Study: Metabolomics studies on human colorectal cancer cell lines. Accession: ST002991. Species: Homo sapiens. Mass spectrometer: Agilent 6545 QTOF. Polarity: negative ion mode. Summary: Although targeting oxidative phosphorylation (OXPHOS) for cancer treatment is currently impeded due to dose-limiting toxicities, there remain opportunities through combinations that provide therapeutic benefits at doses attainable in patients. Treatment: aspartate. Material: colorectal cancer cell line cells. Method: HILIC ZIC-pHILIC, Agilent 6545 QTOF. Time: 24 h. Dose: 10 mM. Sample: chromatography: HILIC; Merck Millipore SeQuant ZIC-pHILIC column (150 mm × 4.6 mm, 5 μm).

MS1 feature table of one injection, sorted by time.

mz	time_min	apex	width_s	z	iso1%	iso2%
186.064	11.26	2.4e3	5	-	-	-
435.106	11.28	6.6e3	5	-	-	-
96.979	11.28	3.6e3	101	-	-	-
250.977	11.28	2.0e3	31	-	-	-
325.205	11.32	2.4e3	45	-	-	-
444.996	11.36	3.4e3	17	-	-	-
295.003	11.36	2.6e3	44	-	-	-
257.933	11.37	2.1e3	7	-	-	-
603.988	11.38	2.4e3	5	-	-	-
235.953	11.39	6.2e3	35	-	-	-
418.099	11.39	3.7e3	22	-	-	-
95.992	11.39	2.4e3	18	-	-	-
562.900	11.40	3.6e3	6	-	-	-
120.053	11.41	5.4e3	9	-	-	-
146.980	11.41	3.8e3	27	-	-	-
102.031	11.41	2.2e3	28	-	-	-
235.972	11.46	3.3e3	9	-	-	-
146.966	11.47	6.8e3	28	-	-	-
174.016	11.47	2.9e3	17	-	-	-
235.035	11.47	2.1e3	17	-	-	-
560.899	11.48	6.8e3	11	-	-	-
435.105	11.48	6.0e3	35	1	29	-
313.931	11.48	3.9e3	28	-	-	-
344.999	11.49	4.0e3	229	-	-	-
352.098	11.52	5.7e3	17	-	-	-
985.001	11.53	5.1e3	718	-	-	-
138.001	11.53	2.3e3	24	-	-	-
96.990	11.54	1.9e3	7	-	-	-
152.002	11.55	6.4e3	24	-	-	-
235.037	11.55	2.7e3	8	-	-	-
152.017	11.57	3.4e3	25	-	-	-
560.899	11.62	6.8e3	7	-	-	-
235.972	11.63	2.8e3	24	-	-	-
188.956	11.63	2.2e3	124	-	-	-
215.064	11.67	2.4e3	22	-	-	-
544.993	11.70	2.6e3	24	-	-	-
239.158	11.71	4.0e3	356	-	-	-
304.051	11.71	2.2e3	11	-	-	-
444.996	11.72	3.0e3	7	-	-	-
161.046	11.73	4.4e3	23	-	-	-
352.098	11.74	4.7e3	5	-	-	-
189.076	11.74	2.0e3	28	-	-	-
594.989	11.75	2.2e3	11	-	-	-
217.102	11.76	5.4e3	22	-	-	-
394.998	11.78	4.7e3	68	-	-	-
135.104	11.78	2.6e3	18	-	-	-
342.024	11.78	2.2e3	7	-	-	-
250.977	11.78	2.1e3	11	-	-	-
213.013	11.79	8.6e3	22	-	-	-
161.061	11.79	2.5e3	22	-	-	-
295.003	11.80	2.3e3	12	-	-	-
283.164	11.81	3.3e3	24	-	-	-
112.028	11.81	2.3e3	70	-	-	-
281.111	11.83	7.0e3	22	-	-	-
380.998	11.83	2.1e3	20	-	-	-
281.132	11.84	4.0e3	22	-	-	-
409.945	11.84	2.5e3	22	-	-	-
279.079	11.85	8.9e3	19	-	-	-
120.053	11.87	5.4e3	45	-	-	-
257.078	11.87	3.8e3	18	-	-	-
149.045	11.87	2.6e3	19	-	-	-
189.037	11.87	2.3e3	42	-	-	-
255.981	11.88	2.6e3	21	-	-	-
155.024	11.89	6.8e3	24	-	-	-
111.033	11.89	6.0e3	24	-	-	-
213.030	11.89	4.1e3	23	-	-	-
603.987	11.89	2.7e3	22	-	-	-
189.032	11.89	2.4e3	7	-	-	-
287.132	11.91	2.3e3	23	-	-	-
594.988	11.91	2.0e3	7	-	-	-
150.032	11.93	5.4e3	26	-	-	-
488.962	11.93	2.3e3	165	-	-	-
130.040	11.94	6.4e3	22	-	-	-
494.994	11.94	3.3e3	9	-	-	-
562.900	11.94	2.9e3	7	-	-	-
247.456	11.94	2.8e3	11	-	-	-
280.063	11.94	2.3e3	18	-	-	-
303.022	11.99	2.7e3	26	-	-	-
1049.036	12.00	3.2e3	29	1	37	-
245.918	12.03	2.5e3	53	-	-	-
295.002	12.05	2.3e3	3	-	-	-
197.958	12.05	2.0e3	122	-	-	-
444.995	12.06	3.3e3	8	-	-	-
224.022	12.06	2.7e3	32	-	-	-
544.992	12.06	2.4e3	16	-	-	-
560.899	12.07	6.2e3	11	-	-	-
342.025	12.07	2.9e3	36	-	-	-
304.000	12.07	2.8e3	22	-	-	-
352.098	12.08	6.4e3	10	-	-	-
190.031	12.08	6.1e3	588	-	-	-
154.037	12.08	3.9e3	128	-	-	-
131.024	12.09	5.4e3	23	-	-	-
326.031	12.09	3.4e3	147	-	-	-
379.977	12.10	2.4e3	26	-	-	-
139.999	12.10	2.0e3	30	-	-	-
208.028	12.11	2.0e3	27	-	-	-
252.034	12.13	3.3e3	20	-	-	-
325.205	12.13	2.6e3	19	-	-	-
247.453	12.13	2.6e3	7	-	-	-
353.100	12.14	2.0e3	22	-	-	-
311.188	12.15	2.8e3	33	-	-	-
344.040	12.17	2.0e3	39	-	-	-
147.029	12.22	4.6e3	34	-	-	-
173.056	12.23	3.1e3	20	-	-	-
250.976	12.24	2.0e3	21	-	-	-
444.996	12.25	3.2e3	4	-	-	-
235.026	12.25	2.3e3	10	-	-	-
232.943	12.26	3.1e3	26	-	-	-
331.001	12.26	2.8e3	28	-	-	-
253.048	12.26	2.4e3	15	-	-	-
560.900	12.27	6.3e3	10	-	-	-
154.053	12.27	2.1e3	19	-	-	-
187.089	12.29	9.2e3	18	-	-	-
372.098	12.29	2.3e3	69	-	-	-
293.196	12.29	2.0e3	86	-	-	-
87.009	12.31	2.7e3	26	-	-	-
136.951	12.31	2.0e3	36	-	-	-
189.034	12.32	3.1e3	28	-	-	-
111.001	12.32	2.9e3	252	-	-	-
352.098	12.33	6.6e3	10	-	-	-
247.453	12.34	2.6e3	8	-	-	-
188.092	12.36	2.4e3	32	-	-	-
84.009	12.36	2.1e3	76	-	-	-
304.053	12.37	4.5e3	26	-	-	-
126.033	12.38	2.4e3	19	-	-	-
139.014	12.38	2.1e3	8	-	-	-
562.899	12.40	2.9e3	12	-	-	-
247.166	12.40	2.8e3	15	-	-	-
178.071	12.40	2.4e3	22	-	-	-
304.073	12.40	2.4e3	20	-	-	-
444.997	12.41	3.5e3	5	-	-	-
169.098	12.41	3.4e3	43	-	-	-
144.030	12.42	6.1e3	20	-	-	-
144.045	12.42	5.4e3	26	-	-	-
60.993	12.43	5.6e3	25	-	-	-
61.003	12.43	2.8e3	28	-	-	-
170.080	12.43	2.8e3	25	-	-	-
192.034	12.43	2.6e3	21	-	-	-
84.057	12.45	6.9e3	22	-	-	-
126.020	12.45	4.3e3	18	-	-	-
116.071	12.45	4.2e3	22	-	-	-
148.065	12.45	3.1e3	9	-	-	-
283.163	12.47	3.0e3	24	-	-	-
283.184	12.47	2.0e3	18	-	-	-
394.998	12.49	4.4e3	24	-	-	-
416.112	12.49	2.8e3	9	-	-	-
168.044	12.50	2.0e3	14	-	-	-
120.053	12.51	5.2e3	10	-	-	-
72.046	12.52	9.3e3	20	-	-	-
72.056	12.52	4.2e3	22	-	-	-
168.028	12.52	3.4e3	24	-	-	-
104.048	12.53	4.5e3	22	-	-	-
231.022	12.55	4.3e3	20	-	-	-
299.120	12.55	2.0e3	11	-	-	-
104.035	12.56	9.6e3	21	-	-	-
320.031	12.56	7.4e3	26	-	-	-
295.002	12.56	2.1e3	29	-	-	-
293.099	12.56	2.0e3	5	-	-	-
560.901	12.59	5.9e3	5	-	-	-
321.012	12.60	3.0e3	19	-	-	-
544.991	12.61	2.5e3	4	-	-	-
173.082	12.62	6.1e3	18	-	-	-
173.098	12.62	2.9e3	25	-	-	-
494.995	12.65	2.5e3	4	-	-	-
418.100	12.67	4.0e3	14	-	-	-
397.988	12.67	2.9e3	26	-	-	-
137.035	12.67	2.0e3	26	-	-	-
187.064	12.70	3.2e3	3	-	-	-
301.121	12.72	2.1e3	14	-	-	-
233.039	12.75	2.3e3	18	-	-	-
139.014	12.75	2.3e3	23	-	-	-
125.005	12.76	7.3e3	22	-	-	-
174.956	12.76	2.9e3	45	-	-	-
96.991	12.77	2.0e3	8	-	-	-
120.053	12.79	5.3e3	43	-	-	-
197.957	12.79	2.2e3	12	-	-	-
281.003	12.81	3.2e3	18	-	-	-
394.998	12.82	4.3e3	55	-	-	-
319.098	12.82	2.7e3	17	-	-	-
149.061	12.82	2.5e3	24	-	-	-
233.021	12.84	7.4e3	37	-	-	-
149.047	12.84	5.8e3	20	-	-	-
189.040	12.84	5.1e3	27	-	-	-
127.026	12.84	3.2e3	27	-	-	-
257.936	12.84	2.0e3	9	-	-	-
471.942	12.85	2.8e3	147	-	-	-
235.972	12.85	2.7e3	50	-	-	-
158.054	12.85	2.5e3	34	-	-	-
250.976	12.85	2.0e3	76	-	-	-
322.030	12.86	5.0e3	18	-	-	-
150.041	12.87	3.1e3	24	-	-	-
252.034	12.87	3.0e3	89	-	-	-
331.002	12.88	2.6e3	9	-	-	-
127.040	12.88	2.1e3	48	-	-	-
188.035	12.89	7.3e3	47	-	-	-
140.071	12.89	2.0e3	76	-	-	-
319.077	12.90	4.7e3	17	-	-	-
96.978	12.91	4.2e3	28	-	-	-
233.039	12.91	3.6e3	24	-	-	-
544.992	12.91	2.1e3	7	-	-	-
562.900	12.94	3.0e3	13	-	-	-
293.114	12.94	2.0e3	22	-	-	-
155.045	12.95	2.5e3	24	-	-	-
113.060	12.96	9.2e3	33	-	-	-
374.114	12.96	2.3e3	21	-	-	-
323.009	12.96	2.3e3	26	-	-	-
113.074	12.99	4.5e3	33	-	-	-
225.083	12.99	2.8e3	22	-	-	-
204.103	12.99	2.0e3	13	-	-	-
139.014	13.00	2.0e3	32	-	-	-
172.086	13.02	7.8e3	20	-	-	-
337.926	13.03	6.1e3	117	-	-	-
96.990	13.03	2.4e3	6	-	-	-
331.022	13.03	2.4e3	13	-	-	-
377.047	13.04	2.4e3	26	-	-	-
187.097	13.05	4.9e3	20	-	-	-
204.086	13.06	4.3e3	22	-	-	-
187.114	13.06	2.2e3	22	-	-	-
435.105	13.07	4.0e3	6	-	-	-
544.992	13.09	2.4e3	8	-	-	-
444.996	13.11	3.5e3	6	-	-	-
225.065	13.12	5.2e3	24	-	-	-
494.993	13.12	3.3e3	14	-	-	-
326.030	13.13	3.7e3	11	-	-	-
326.050	13.13	2.1e3	7	-	-	-
113.036	13.16	5.7e3	21	-	-	-
231.088	13.16	2.3e3	18	-	-	-
235.972	13.17	3.0e3	41	-	-	-
353.101	13.17	2.2e3	27	-	-	-
154.054	13.20	2.1e3	98	-	-	-
325.204	13.21	2.6e3	45	-	-	-
694.959	13.21	2.2e3	116	-	-	-
784.149	13.23	2.5e3	19	-	-	-
189.037	13.23	2.1e3	11	-	-	-
435.107	13.25	4.5e3	7	-	-	-
174.971	13.25	2.5e3	3	-	-	-
281.003	13.27	4.0e3	68	-	-	-
204.930	13.29	2.0e3	124	-	-	-
418.098	13.30	3.3e3	11	-	-	-
171.012	13.31	3.7e3	133	-	-	-
416.112	13.31	3.2e3	34	-	-	-
311.189	13.32	2.8e3	78	-	-	-
297.152	13.32	2.5e3	35	-	-	-
320.895	13.32	2.5e3	154	-	-	-
156.950	13.33	2.1e3	18	-	-	-
560.899	13.34	6.0e3	11	-	-	-
373.082	13.34	3.1e3	175	-	-	-
326.033	13.34	3.0e3	18	-	-	-
127.948	13.34	2.1e3	55	-	-	-
96.989	13.39	2.5e3	9	-	-	-
61.003	13.39	2.1e3	60	-	-	-
81.046	13.40	2.8e3	37	-	-	-
94.005	13.41	2.0e3	9	-	-	-
189.033	13.42	2.9e3	53	-	-	-
174.972	13.43	3.0e3	4	-	-	-
234.955	13.43	2.0e3	66	-	-	-
288.975	13.44	2.1e3	64	-	-	-
265.148	13.44	2.0e3	38	-	-	-
247.454	13.46	2.5e3	7	-	-	-
139.999	13.46	2.1e3	90	-	-	-
352.098	13.47	8.1e3	5	-	-	-
191.017	13.47	2.5e3	140	-	-	-
179.035	13.48	7.0e3	25	-	-	-
179.051	13.48	3.7e3	24	-	-	-
156.946	13.48	2.3e3	11	-	-	-
435.105	13.49	4.3e3	10	-	-	-
416.111	13.49	3.0e3	18	-	-	-
115.934	13.49	3.0e3	185	-	-	-
143.049	13.49	2.8e3	39	-	-	-
244.906	13.49	2.6e3	82	-	-	-
358.880	13.49	2.1e3	88	-	-	-
140.072	13.49	2.0e3	33	-	-	-
562.901	13.50	2.8e3	5	-	-	-
164.035	13.50	2.1e3	88	-	-	-
132.938	13.51	3.1e3	69	-	-	-
603.989	13.51	2.4e3	14	-	-	-
143.035	13.52	5.0e3	31	-	-	-
135.045	13.52	2.2e3	28	-	-	-
391.093	13.52	2.2e3	51	-	-	-
145.050	13.52	2.1e3	36	-	-	-
353.101	13.53	2.3e3	27	-	-	-
138.942	13.57	3.4e3	94	-	-	-
300.040	13.57	2.0e3	5	-	-	-
100.934	13.58	3.3e3	118	-	-	-
297.153	13.58	2.5e3	32	-	-	-
292.891	13.59	3.5e3	60	-	-	-
494.993	13.61	2.8e3	12	-	-	-
98.956	13.62	2.1e3	131	-	-	-
243.063	13.62	2.0e3	18	-	-	-
166.054	13.64	8.4e3	218	-	-	-
166.070	13.64	4.6e3	197	-	-	-
603.987	13.65	2.4e3	5	-	-	-
292.911	13.65	2.3e3	20	-	-	-
180.035	13.65	2.2e3	25	-	-	-
156.949	13.65	2.2e3	14	-	-	-
560.899	13.66	6.2e3	5	-	-	-
444.996	13.66	2.9e3	17	-	-	-
300.041	13.67	2.8e3	3	-	-	-
96.990	13.67	2.8e3	9	-	-	-
235.972	13.68	3.2e3	14	-	-	-
174.971	13.68	3.2e3	3	-	-	-
418.099	13.68	3.0e3	13	-	-	-
326.031	13.69	3.4e3	64	-	-	-
99.045	13.69	3.1e3	41	-	-	-
247.445	13.69	2.3e3	6	-	-	-
310.876	13.70	2.2e3	84	-	-	-
434.098	13.70	2.1e3	151	-	-	-
352.098	13.71	8.9e3	5	-	-	-
242.103	13.73	2.1e3	101	-	-	-
174.957	13.74	5.4e3	72	-	-	-
173.082	13.74	3.1e3	6	-	-	-
325.205	13.74	2.4e3	9	-	-	-
233.039	13.74	2.4e3	22	-	-	-
228.950	13.74	2.1e3	94	-	-	-
435.105	13.75	4.5e3	13	-	-	-
336.919	13.75	2.0e3	18	-	-	-
156.944	13.76	2.1e3	7	-	-	-
331.001	13.79	2.6e3	26	-	-	-
247.453	13.79	2.3e3	5	-	-	-
189.076	13.80	2.5e3	12	-	-	-
132.923	13.82	5.5e3	226	-	-	-
120.053	13.82	5.3e3	12	-	-	-
313.952	13.82	4.1e3	76	-	-	-
156.951	13.83	2.2e3	4	-	-	-
394.998	13.85	4.3e3	15	-	-	-
188.955	13.85	2.9e3	210	-	-	-
352.098	13.86	8.4e3	15	1	29	-
544.993	13.86	2.9e3	5	-	-	-
560.900	13.87	5.9e3	11	-	-	-
174.971	13.87	3.0e3	7	-	-	-
139.014	13.88	2.0e3	60	-	-	-
204.913	13.89	4.1e3	87	-	-	-
298.913	13.93	2.7e3	76	-	-	-
325.204	13.93	2.5e3	17	-	-	-
418.099	13.95	3.2e3	5	-	-	-
594.989	13.96	2.0e3	7	-	-	-
174.972	13.97	2.1e3	5	-	-	-
159.066	14.00	8.8e3	24	-	-	-
117.075	14.00	6.0e3	21	-	-	-
159.081	14.00	5.1e3	24	-	-	-
330.999	14.02	2.9e3	13	-	-	-
156.065	14.02	2.5e3	22	-	-	-
290.056	14.02	2.1e3	9	-	-	-
290.037	14.06	3.9e3	22	-	-	-
149.060	14.09	5.6e3	21	-	-	-
255.132	14.09	3.0e3	18	-	-	-
560.900	14.10	5.7e3	27	-	-	-
330.979	14.11	5.5e3	428	-	-	-
117.088	14.11	3.5e3	22	-	-	-
300.044	14.11	2.1e3	5	-	-	-
261.146	14.11	2.0e3	15	-	-	-
603.987	14.12	2.8e3	11	-	-	-
435.106	14.13	3.8e3	21	1	33	-
122.968	14.14	6.8e3	216	-	-	-
416.111	14.18	3.4e3	23	-	-	-
87.009	14.20	3.4e3	11	-	-	-
311.189	14.20	2.3e3	42	-	-	-
444.996	14.21	3.1e3	18	-	-	-
253.117	14.21	2.6e3	9	-	-	-
116.928	14.21	2.1e3	27	-	-	-
331.001	14.22	2.5e3	11	-	-	-
326.051	14.22	2.2e3	52	-	-	-
87.020	14.22	2.1e3	16	-	-	-
177.040	14.23	7.0e3	25	-	-	-
156.950	14.23	2.4e3	7	-	-	-
211.061	14.24	3.0e3	24	-	-	-
212.023	14.26	4.1e3	20	-	-	-
212.041	14.26	2.3e3	17	-	-	-
122.982	14.27	4.2e3	212	-	-	-
177.056	14.27	3.8e3	24	-	-	-
205.082	14.30	4.4e3	24	-	-	-
189.032	14.30	2.6e3	21	-	-	-
167.071	14.31	3.0e3	25	-	-	-
175.061	14.32	2.4e3	24	-	-	-
298.913	14.32	2.4e3	85	-	-	-
251.120	14.33	4.0e3	18	-	-	-
251.101	14.37	6.8e3	18	-	-	-
295.002	14.37	2.0e3	43	-	-	-
444.995	14.38	2.8e3	5	-	-	-
154.047	14.39	3.0e3	7	-	-	-
469.945	14.39	2.9e3	176	-	-	-
562.900	14.39	2.8e3	6	-	-	-
257.935	14.39	2.0e3	24	-	-	-
112.028	14.39	2.0e3	4	-	-	-
96.990	14.40	2.9e3	7	-	-	-
250.976	14.40	2.2e3	114	-	-	-
115.059	14.41	4.5e3	21	-	-	-
173.082	14.41	3.6e3	12	-	-	-
288.020	14.41	2.6e3	18	-	-	-
494.995	14.41	2.6e3	14	-	-	-
156.949	14.45	2.2e3	11	-	-	-
115.073	14.48	2.4e3	23	-	-	-
174.971	14.49	3.1e3	11	-	-	-
137.049	14.49	2.0e3	4	-	-	-
100.947	14.51	2.2e3	4	-	-	-
357.931	14.51	2.0e3	48	-	-	-
560.901	14.53	5.1e3	23	-	-	-
154.051	14.53	2.8e3	5	-	-	-
335.993	14.56	3.2e3	8	-	-	-
154.046	14.56	2.6e3	6	-	-	-
